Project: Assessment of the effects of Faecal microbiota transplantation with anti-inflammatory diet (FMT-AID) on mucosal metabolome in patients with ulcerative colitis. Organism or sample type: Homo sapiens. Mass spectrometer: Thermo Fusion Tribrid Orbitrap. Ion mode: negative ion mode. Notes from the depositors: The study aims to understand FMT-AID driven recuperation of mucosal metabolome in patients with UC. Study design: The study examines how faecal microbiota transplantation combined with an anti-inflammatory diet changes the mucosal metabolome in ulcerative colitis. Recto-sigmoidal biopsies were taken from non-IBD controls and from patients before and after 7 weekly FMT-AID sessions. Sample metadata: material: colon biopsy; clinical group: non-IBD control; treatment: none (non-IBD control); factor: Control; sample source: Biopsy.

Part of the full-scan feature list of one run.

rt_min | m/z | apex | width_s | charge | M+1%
7.49 | 563.199 | 3.4e4 | 7 | - | -
7.49 | 459.211 | 2.5e4 | 9 | - | -
7.49 | 514.290 | 1.7e4 | 7 | - | -
7.52 | 194.046 | 6.6e4 | 58 | - | -
7.52 | 293.115 | 6.2e4 | 10 | - | -
7.52 | 857.381 | 6.1e4 | 5 | - | -
7.52 | 383.231 | 4.0e4 | 17 | - | -
7.52 | 215.033 | 4.0e4 | 113 | - | -
7.52 | 558.261 | 2.5e4 | 7 | - | -
7.52 | 661.860 | 2.2e4 | 7 | - | -
7.52 | 543.258 | 2.2e4 | 12 | - | -
7.52 | 472.242 | 1.8e4 | 16 | - | -
7.55 | 440.252 | 6.6e4 | 12 | 1 | 20
7.55 | 754.845 | 4.8e4 | 7 | 2 | 88
7.55 | 279.039 | 4.6e4 | 124 | - | -
7.55 | 843.497 | 3.7e4 | 7 | - | -
7.55 | 658.307 | 3.7e4 | 7 | 1 | 50
7.55 | 344.220 | 3.3e4 | 7 | - | -
7.55 | 654.828 | 3.0e4 | 7 | 2 | 73
7.58 | 124.007 | 1.4e5 | 113 | - | -
7.58 | 208.062 | 7.2e4 | 5 | - | -
7.58 | 203.093 | 4.1e4 | 7 | - | -
7.58 | 441.236 | 2.8e4 | 9 | - | -
7.58 | 597.825 | 2.4e4 | 7 | - | -
7.58 | 812.381 | 2.3e4 | 7 | - | -
7.58 | 527.216 | 2.3e4 | 7 | - | -
7.58 | 82.710 | 2.1e4 | 7 | - | -
7.61 | 186.114 | 1.4e5 | 7 | - | -
7.61 | 493.243 | 1.2e5 | 7 | - | -
7.61 | 330.204 | 9.1e4 | 12 | 1 | 13
7.61 | 248.104 | 8.4e4 | 7 | - | -
7.61 | 340.225 | 5.3e4 | 12 | - | -
7.61 | 542.285 | 4.5e4 | 10 | - | -
7.61 | 632.317 | 3.2e4 | 7 | - | -
7.61 | 458.263 | 2.9e4 | 10 | - | -
7.61 | 564.269 | 2.5e4 | 7 | - | -
7.61 | 985.511 | 2.0e4 | 7 | 2 | 94
7.61 | 512.274 | 2.0e4 | 28 | - | -
7.61 | 213.915 | 1.9e4 | 147 | - | -
7.61 | 413.242 | 1.8e4 | 42 | - | -
7.63 | 159.066 | 2.5e5 | 9 | - | -
7.63 | 300.193 | 1.2e5 | 12 | 1 | 13
7.63 | 321.095 | 9.7e4 | 9 | - | -
7.63 | 825.952 | 9.0e4 | 10 | 2 | 83
7.63 | 172.098 | 8.0e4 | 9 | - | -
7.63 | 314.209 | 5.2e4 | 14 | - | -
7.63 | 449.242 | 3.5e4 | 9 | - | -
7.63 | 455.252 | 2.5e4 | 23 | - | -
7.63 | 336.170 | 1.9e4 | 12 | - | -
7.66 | 471.246 | 1.5e5 | 5 | - | -
7.66 | 209.082 | 1.1e5 | 7 | - | -
7.66 | 754.413 | 8.6e4 | 7 | - | -
7.66 | 514.301 | 4.0e4 | 7 | - | -
7.66 | 574.275 | 3.7e4 | 7 | - | -
7.66 | 174.056 | 3.3e4 | 19 | - | -
7.66 | 470.263 | 2.9e4 | 9 | - | -
7.66 | 441.199 | 1.7e4 | 14 | - | -
7.66 | 329.125 | 1.7e4 | 12 | - | -
7.69 | 436.174 | 1.3e5 | 12 | 1 | 23
7.69 | 241.108 | 1.1e5 | 5 | - | -
7.69 | 358.199 | 9.4e4 | 16 | 1 | 21
7.69 | 915.438 | 6.8e4 | 5 | 2 | 101
7.69 | 442.232 | 4.2e4 | 7 | - | -
7.69 | 247.119 | 4.1e4 | 7 | - | -
7.69 | 800.400 | 3.2e4 | 7 | - | -
7.69 | 543.279 | 3.0e4 | 12 | - | -
7.69 | 136.863 | 2.5e4 | 28 | - | -
7.69 | 118.933 | 2.2e4 | 42 | - | -
7.69 | 495.258 | 2.0e4 | 7 | - | -
7.72 | 539.236 | 8.5e4 | 10 | 1 | 25
7.72 | 357.215 | 5.8e4 | 23 | - | -
7.72 | 217.108 | 4.9e4 | 5 | - | -
7.72 | 506.190 | 4.0e4 | 14 | - | -
7.72 | 148.950 | 2.9e4 | 144 | - | -
7.72 | 498.258 | 2.4e4 | 10 | - | -
7.72 | 253.919 | 2.1e4 | 186 | - | -
7.72 | 371.231 | 2.0e4 | 31 | - | -
7.72 | 206.046 | 1.9e4 | 19 | - | -
7.72 | 417.215 | 1.7e4 | 10 | - | -
7.75 | 209.046 | 1.0e5 | 5 | - | -
7.75 | 674.375 | 2.3e4 | 7 | - | -
7.75 | 256.102 | 2.0e4 | 7 | - | -
7.78 | 781.349 | 3.0e5 | 7 | 2 | 73
7.78 | 537.270 | 2.5e5 | 7 | - | -
7.78 | 654.291 | 1.2e5 | 7 | 2 | 52
7.78 | 359.126 | 9.8e4 | 5 | - | -
7.78 | 224.057 | 8.7e4 | 9 | - | -
7.78 | 275.104 | 5.7e4 | 12 | - | -
7.78 | 348.194 | 5.0e4 | 9 | - | -
7.78 | 227.129 | 4.8e4 | 7 | - | -
7.78 | 372.215 | 3.8e4 | 14 | - | -
7.78 | 707.328 | 3.2e4 | 7 | - | -
7.78 | 288.128 | 3.1e4 | 7 | - | -
7.78 | 252.052 | 2.1e4 | 11 | - | -
7.78 | 773.384 | 1.8e4 | 11 | - | -
7.78 | 544.264 | 1.8e4 | 28 | - | -
7.78 | 192.067 | 1.8e4 | 12 | - | -
7.81 | 515.272 | 1.6e5 | 5 | - | -
7.81 | 682.802 | 9.5e4 | 7 | 2 | 68
7.81 | 342.241 | 5.5e4 | 11 | - | -
7.81 | 671.333 | 4.6e4 | 5 | - | -
7.81 | 684.321 | 4.6e4 | 9 | - | -
7.81 | 233.043 | 4.3e4 | 9 | - | -
7.81 | 68.481 | 3.7e4 | 7 | - | -
7.81 | 147.045 | 3.3e4 | 9 | - | -
7.81 | 686.350 | 2.6e4 | 7 | - | -
7.81 | 255.053 | 2.1e4 | 11 | - | -
7.84 | 204.067 | 2.2e5 | 9 | - | -
7.84 | 406.199 | 3.5e4 | 9 | - | -
7.84 | 391.200 | 3.1e4 | 12 | - | -
7.84 | 403.908 | 3.0e4 | 11 | - | -
7.84 | 534.295 | 2.1e4 | 7 | - | -
7.84 | 537.185 | 1.9e4 | 19 | - | -
7.87 | 220.031 | 1.8e5 | 11 | 1 | 13
7.87 | 197.808 | 1.1e5 | 7 | - | -
7.87 | 363.954 | 9.7e4 | 11 | - | -
7.87 | 491.981 | 7.8e4 | 9 | - | -
7.87 | 195.811 | 7.3e4 | 7 | - | -
7.87 | 353.925 | 5.9e4 | 9 | - | -
7.87 | 317.948 | 5.8e4 | 9 | - | -
7.87 | 301.954 | 5.6e4 | 11 | - | -
7.87 | 209.002 | 5.3e4 | 11 | - | -
7.87 | 437.100 | 4.5e4 | 14 | - | -
7.87 | 318.956 | 4.4e4 | 11 | - | -
7.87 | 272.951 | 4.3e4 | 11 | - | -
7.87 | 413.937 | 4.0e4 | 11 | - | -
7.87 | 489.237 | 3.6e4 | 7 | - | -
7.87 | 343.896 | 2.6e4 | 11 | - | -
7.87 | 481.952 | 2.5e4 | 9 | - | -
7.87 | 349.974 | 2.4e4 | 13 | - | -
7.87 | 307.919 | 2.4e4 | 11 | - | -
7.87 | 427.257 | 2.3e4 | 18 | - | -
7.87 | 355.922 | 2.1e4 | 9 | - | -
7.87 | 393.879 | 2.1e4 | 9 | - | -
7.87 | 684.359 | 2.0e4 | 7 | - | -
7.87 | 345.893 | 1.7e4 | 9 | - | -
7.90 | 144.046 | 2.2e5 | 9 | - | -
7.90 | 608.315 | 1.6e5 | 7 | - | -
7.90 | 735.319 | 8.7e4 | 7 | 2 | 78
7.90 | 591.325 | 8.1e4 | 7 | - | -
7.90 | 321.146 | 4.8e4 | 5 | - | -
7.90 | 338.173 | 4.7e4 | 9 | - | -
7.90 | 718.321 | 4.1e4 | 7 | 2 | 79
7.90 | 415.221 | 3.0e4 | 11 | - | -
7.90 | 345.156 | 2.6e4 | 11 | - | -
7.90 | 219.036 | 1.9e4 | 9 | - | -
7.93 | 559.299 | 1.4e5 | 5 | - | -
7.93 | 179.035 | 1.3e5 | 11 | - | -
7.93 | 206.082 | 6.4e4 | 11 | - | -
7.93 | 397.247 | 5.0e4 | 9 | - | -
7.93 | 217.108 | 4.1e4 | 9 | - | -
7.93 | 622.754 | 3.8e4 | 7 | - | -
7.93 | 364.189 | 3.0e4 | 21 | - | -
7.93 | 399.262 | 2.9e4 | 7 | - | -
7.93 | 485.224 | 1.8e4 | 9 | - | -
7.96 | 910.492 | 5.8e4 | 7 | - | -
7.96 | 443.289 | 4.8e4 | 9 | - | -
7.96 | 393.110 | 4.6e4 | 46 | - | -
7.96 | 157.051 | 4.1e4 | 20 | - | -
7.96 | 442.268 | 3.6e4 | 7 | - | -
7.96 | 334.178 | 3.0e4 | 9 | - | -
7.96 | 429.237 | 2.7e4 | 11 | - | -
7.96 | 441.237 | 2.4e4 | 7 | - | -
7.96 | 443.252 | 1.8e4 | 7 | - | -
7.96 | 514.326 | 1.7e4 | 14 | - | -
7.96 | 488.253 | 1.7e4 | 7 | - | -
7.96 | 173.468 | 1.7e4 | 32 | - | -
7.99 | 270.096 | 3.1e5 | 9 | 1 | 10
7.99 | 138.020 | 1.3e5 | 7 | - | -
7.99 | 302.034 | 1.1e5 | 9 | - | -
7.99 | 247.083 | 8.4e4 | 12 | - | -
7.99 | 654.349 | 7.1e4 | 9 | - | -
7.99 | 238.086 | 6.2e4 | 9 | - | -
7.99 | 260.068 | 5.2e4 | 7 | - | -
7.99 | 265.105 | 5.1e4 | 9 | - | -
7.99 | 287.087 | 4.1e4 | 9 | - | -
7.99 | 338.084 | 4.0e4 | 9 | - | -
7.99 | 157.087 | 3.5e4 | 37 | - | -
7.99 | 547.283 | 3.4e4 | 7 | - | -
7.99 | 500.274 | 2.9e4 | 7 | - | -
7.99 | 437.278 | 2.4e4 | 7 | - | -
7.99 | 184.098 | 1.7e4 | 12 | - | -
8.02 | 189.077 | 7.0e4 | 14 | - | -
8.02 | 270.117 | 6.4e4 | 9 | - | -
8.02 | 185.082 | 5.2e4 | 16 | - | -
8.02 | 340.189 | 2.7e4 | 11 | - | -
8.02 | 473.226 | 1.7e4 | 7 | - | -
8.05 | 603.325 | 8.8e4 | 5 | - | -
8.05 | 826.915 | 4.7e4 | 7 | - | -
8.05 | 627.338 | 4.1e4 | 7 | - | -
8.05 | 722.833 | 3.7e4 | 5 | - | -
8.05 | 454.268 | 3.6e4 | 14 | - | -
8.05 | 833.911 | 2.4e4 | 7 | - | -
8.05 | 731.350 | 2.4e4 | 9 | - | -
8.05 | 392.184 | 2.3e4 | 23 | - | -
8.05 | 164.035 | 2.0e4 | 19 | - | -
8.08 | 274.112 | 1.5e5 | 5 | - | -
8.08 | 799.387 | 5.5e4 | 7 | 1 | 34
8.08 | 470.263 | 4.1e4 | 9 | - | -
8.08 | 846.916 | 3.8e4 | 5 | - | -
8.08 | 616.285 | 2.1e4 | 16 | - | -
8.08 | 229.108 | 1.8e4 | 37 | - | -
8.08 | 356.256 | 1.7e4 | 10 | - | -
8.11 | 670.867 | 5.6e4 | 5 | - | -
8.11 | 877.911 | 4.7e4 | 5 | 2 | 71
8.11 | 462.193 | 3.5e4 | 14 | - | -
8.11 | 259.029 | 3.3e4 | 52 | - | -
8.11 | 580.755 | 3.2e4 | 5 | - | -
8.11 | 698.374 | 2.5e4 | 7 | - | -
8.13 | 275.104 | 1.1e5 | 9 | - | -
8.13 | 632.343 | 4.7e4 | 5 | - | -
8.13 | 116.930 | 4.2e4 | 23 | - | -
8.13 | 408.197 | 2.7e4 | 7 | - | -
8.13 | 379.094 | 2.1e4 | 14 | - | -
8.13 | 243.088 | 1.9e4 | 9 | - | -
8.16 | 244.119 | 1.0e5 | 12 | - | -
8.16 | 227.093 | 7.8e4 | 9 | - | -
8.16 | 717.302 | 5.2e4 | 7 | 2 | 59
8.16 | 585.264 | 3.9e4 | 7 | - | -
8.16 | 431.231 | 2.2e4 | 12 | - | -
8.19 | 175.098 | 2.5e4 | 10 | - | -
8.19 | 115.923 | 2.2e4 | 10 | - | -
8.19 | 269.104 | 2.0e4 | 10 | - | -
8.22 | 255.088 | 1.9e5 | 5 | - | -
8.22 | 304.081 | 1.2e5 | 10 | 1 | 13
8.22 | 217.108 | 9.8e4 | 9 | - | -
8.22 | 336.019 | 3.9e4 | 12 | - | -
8.22 | 294.052 | 2.2e4 | 10 | - | -
8.22 | 299.089 | 2.0e4 | 10 | - | -
8.22 | 372.069 | 1.9e4 | 7 | - | -
8.22 | 321.071 | 1.9e4 | 9 | - | -
8.25 | 659.788 | 2.6e5 | 5 | 2 | 64
8.25 | 757.402 | 2.3e5 | 5 | 1 | 32
8.25 | 784.421 | 2.2e5 | 5 | 1 | 36
8.25 | 261.135 | 1.6e5 | 7 | - | -
8.25 | 127.076 | 1.3e5 | 17 | - | -
8.25 | 715.402 | 5.1e4 | 7 | - | -
8.25 | 333.112 | 5.0e4 | 10 | - | -
8.25 | 220.098 | 3.2e4 | 7 | - | -
8.25 | 116.931 | 3.0e4 | 43 | - | -
8.25 | 237.077 | 2.4e4 | 16 | - | -
8.25 | 670.779 | 2.3e4 | 5 | - | -
8.25 | 424.156 | 2.1e4 | 7 | - | -
8.28 | 487.242 | 3.0e5 | 9 | 1 | 21
8.28 | 371.088 | 1.7e5 | 7 | - | -
8.28 | 381.117 | 1.2e5 | 7 | - | -
8.28 | 335.111 | 8.6e4 | 7 | - | -
8.28 | 569.368 | 7.7e4 | 7 | - | -
8.28 | 303.139 | 6.5e4 | 7 | - | -
8.28 | 373.085 | 6.0e4 | 7 | - | -
8.28 | 239.054 | 2.1e4 | 16 | - | -
8.28 | 239.129 | 2.0e4 | 7 | - | -
8.31 | 398.107 | 1.9e5 | 7 | - | -
8.31 | 173.082 | 1.9e5 | 9 | - | -
8.31 | 801.428 | 1.7e5 | 5 | - | -
8.31 | 828.447 | 1.6e5 | 5 | - | -
8.31 | 828.402 | 7.7e4 | 10 | 1 | 50
8.31 | 297.135 | 4.9e4 | 12 | - | -
8.31 | 528.712 | 2.6e4 | 56 | - | -
8.31 | 235.996 | 2.0e4 | 7 | - | -
8.34 | 587.289 | 6.8e4 | 7 | - | -
8.34 | 420.161 | 4.4e4 | 12 | - | -
8.34 | 390.241 | 1.9e4 | 9 | - | -
8.37 | 845.454 | 8.5e4 | 7 | - | -
8.37 | 872.474 | 8.1e4 | 5 | - | -
8.37 | 238.072 | 3.7e4 | 14 | - | -
8.37 | 611.287 | 3.0e4 | 5 | - | -
8.37 | 136.863 | 2.9e4 | 21 | - | -
8.37 | 361.224 | 2.8e4 | 12 | - | -
8.37 | 293.061 | 1.9e4 | 63 | - | -
8.40 | 189.113 | 7.8e4 | 12 | - | -
8.40 | 635.325 | 4.5e4 | 7 | - | -
8.40 | 241.108 | 3.3e4 | 10 | - | -
8.40 | 124.895 | 2.0e4 | 136 | - | -
8.42 | 422.177 | 2.0e5 | 7 | 1 | 22
8.42 | 166.999 | 8.5e4 | 144 | - | -
8.42 | 231.124 | 6.2e4 | 10 | - | -
8.42 | 194.906 | 4.1e4 | 160 | - | -
8.42 | 299.032 | 2.3e4 | 103 | - | -
8.42 | 363.100 | 2.0e4 | 10 | - | -
8.42 | 485.168 | 1.9e4 | 8 | - | -
8.42 | 649.772 | 1.7e4 | 12 | - | -
8.45 | 193.051 | 1.6e5 | 8 | - | -
8.45 | 943.536 | 1.1e5 | 5 | - | -
8.45 | 286.113 | 2.2e4 | 12 | - | -
8.45 | 210.041 | 1.9e4 | 146 | - | -
8.48 | 400.192 | 7.0e4 | 7 | - | -
8.48 | 168.030 | 6.8e4 | 12 | - | -
8.48 | 376.135 | 6.4e4 | 10 | - | -
8.48 | 482.187 | 5.7e4 | 7 | - | -
8.48 | 432.182 | 5.6e4 | 12 | - | -
8.48 | 345.019 | 4.7e4 | 71 | - | -
8.48 | 125.097 | 4.4e4 | 7 | - | -
8.48 | 608.241 | 4.0e4 | 10 | - | -
8.48 | 372.215 | 2.1e4 | 7 | - | -
8.48 | 255.124 | 2.0e4 | 45 | - | -
8.51 | 259.119 | 1.7e5 | 7 | - | -
8.51 | 515.219 | 1.1e5 | 8 | 1 | 20
8.51 | 465.196 | 1.0e5 | 7 | - | -
8.54 | 117.929 | 3.0e5 | 272 | 1 | 7
8.54 | 171.103 | 2.3e5 | 9 | - | -
8.54 | 114.934 | 1.3e5 | 270 | - | -
8.54 | 243.124 | 8.7e4 | 12 | - | -
8.54 | 539.236 | 5.0e4 | 9 | - | -
8.54 | 337.124 | 4.3e4 | 9 | - | -
8.54 | 751.876 | 2.9e4 | 7 | 2 | 93
8.54 | 213.880 | 2.0e4 | 84 | - | -
8.54 | 255.114 | 1.9e4 | 7 | - | -
8.54 | 211.055 | 1.9e4 | 21 | - | -
8.57 | 237.114 | 1.7e5 | 7 | - | -
8.57 | 245.140 | 1.1e5 | 10 | - | -
8.57 | 140.986 | 7.7e4 | 232 | - | -
8.57 | 183.005 | 6.4e4 | 17 | - | -
8.57 | 213.075 | 6.3e4 | 7 | - | -
8.57 | 556.373 | 5.4e4 | 7 | - | -
8.57 | 169.087 | 3.6e4 | 14 | - | -
8.57 | 364.126 | 3.4e4 | 186 | - | -
8.57 | 136.863 | 3.0e4 | 12 | - | -
8.57 | 216.124 | 2.9e4 | 7 | - | -
8.57 | 203.129 | 2.1e4 | 36 | - | -
8.59 | 211.098 | 4.0e4 | 14 | - | -
8.59 | 260.917 | 3.5e4 | 186 | - | -
8.59 | 639.338 | 3.2e4 | 7 | - | -
8.59 | 258.961 | 3.1e4 | 73 | - | -
8.59 | 329.024 | 3.0e4 | 66 | - | -
8.59 | 255.088 | 2.4e4 | 9 | - | -
8.59 | 529.235 | 2.4e4 | 7 | - | -
8.59 | 231.160 | 2.3e4 | 10 | - | -
8.59 | 314.989 | 1.9e4 | 87 | - | -
8.62 | 677.343 | 2.0e5 | 5 | 2 | 69
8.62 | 243.043 | 4.4e4 | 5 | - | -
8.62 | 182.046 | 4.0e4 | 16 | - | -
8.62 | 116.931 | 2.4e4 | 35 | - | -
8.62 | 322.115 | 2.2e4 | 191 | - | -
8.62 | 209.095 | 2.1e4 | 35 | - | -
8.62 | 466.166 | 2.1e4 | 9 | - | -
8.62 | 441.131 | 1.9e4 | 17 | - | -
8.62 | 295.119 | 1.7e4 | 9 | - | -
8.65 | 317.151 | 1.3e5 | 14 | 1 | 16
8.65 | 469.210 | 6.0e4 | 9 | - | -
8.65 | 177.056 | 3.1e4 | 9 | - | -
8.65 | 477.189 | 3.0e4 | 7 | - | -
8.65 | 286.095 | 2.3e4 | 7 | - | -
8.65 | 208.922 | 2.0e4 | 50 | - | -
8.65 | 434.177 | 1.7e4 | 7 | - | -
8.65 | 429.250 | 1.7e4 | 7 | - | -
8.68 | 214.145 | 2.5e5 | 5 | - | -
8.68 | 199.098 | 1.4e5 | 7 | - | -
8.68 | 360.240 | 6.5e4 | 9 | - | -
8.68 | 146.923 | 5.3e4 | 195 | - | -
8.68 | 814.387 | 4.0e4 | 14 | 1 | 43
8.68 | 238.932 | 2.9e4 | 62 | - | -
8.68 | 542.321 | 2.5e4 | 7 | - | -
8.68 | 273.135 | 2.3e4 | 10 | - | -
8.68 | 407.008 | 2.0e4 | 78 | - | -
8.68 | 423.092 | 2.0e4 | 23 | - | -
8.68 | 191.919 | 1.8e4 | 43 | - | -
8.71 | 343.004 | 1.3e5 | 75 | 1 | 17
8.71 | 99.926 | 1.1e5 | 113 | - | -
8.71 | 118.927 | 7.4e4 | 268 | - | -
8.71 | 452.151 | 5.9e4 | 16 | 1 | 18
8.71 | 319.167 | 5.3e4 | 17 | - | -
8.71 | 716.365 | 4.1e4 | 7 | - | -
8.71 | 132.943 | 2.8e4 | 84 | - | -
8.71 | 384.936 | 2.2e4 | 48 | - | -
8.71 | 306.920 | 1.9e4 | 66 | - | -
8.71 | 215.922 | 1.9e4 | 48 | - | -
8.71 | 772.340 | 1.8e4 | 26 | - | -
8.74 | 355.104 | 2.6e5 | 21 | 1 | 17
8.74 | 359.035 | 1.9e5 | 61 | 1 | 15
8.74 | 113.926 | 1.6e5 | 87 | - | -
8.74 | 277.109 | 1.2e5 | 9 | - | -
8.74 | 131.944 | 1.1e5 | 78 | - | -
8.74 | 165.056 | 7.4e4 | 9 | - | -
8.74 | 172.991 | 6.3e4 | 71 | - | -
8.74 | 347.035 | 5.6e4 | 61 | 1 | 20
8.74 | 135.895 | 4.4e4 | 66 | - | -
8.74 | 155.071 | 2.4e4 | 19 | - | -
8.74 | 110.976 | 2.3e4 | 62 | - | -
8.74 | 226.065 | 2.1e4 | 191 | - | -
8.77 | 671.310 | 4.3e4 | 9 | - | -
8.77 | 283.119 | 3.5e4 | 7 | - | -
8.77 | 223.029 | 2.7e4 | 14 | - | -
8.77 | 316.875 | 2.2e4 | 122 | - | -
8.77 | 329.115 | 2.1e4 | 14 | - | -
8.80 | 159.103 | 2.8e5 | 7 | - | -
8.80 | 407.209 | 1.3e5 | 9 | 1 | 23
8.80 | 152.035 | 9.1e4 | 87 | - | -
8.80 | 256.029 | 8.7e4 | 91 | - | -
8.80 | 258.172 | 8.1e4 | 5 | - | -
8.80 | 232.000 | 7.6e4 | 26 | - | -
8.80 | 313.997 | 7.0e4 | 80 | - | -
8.80 | 128.950 | 4.6e4 | 80 | - | -
8.80 | 134.061 | 4.3e4 | 10 | - | -
8.80 | 631.315 | 4.3e4 | 10 | - | -
8.80 | 227.091 | 3.5e4 | 7 | - | -
8.80 | 373.178 | 2.8e4 | 7 | - | -
8.80 | 424.199 | 2.8e4 | 7 | - | -
8.80 | 397.180 | 2.6e4 | 7 | - | -
8.80 | 239.093 | 1.9e4 | 26 | - | -
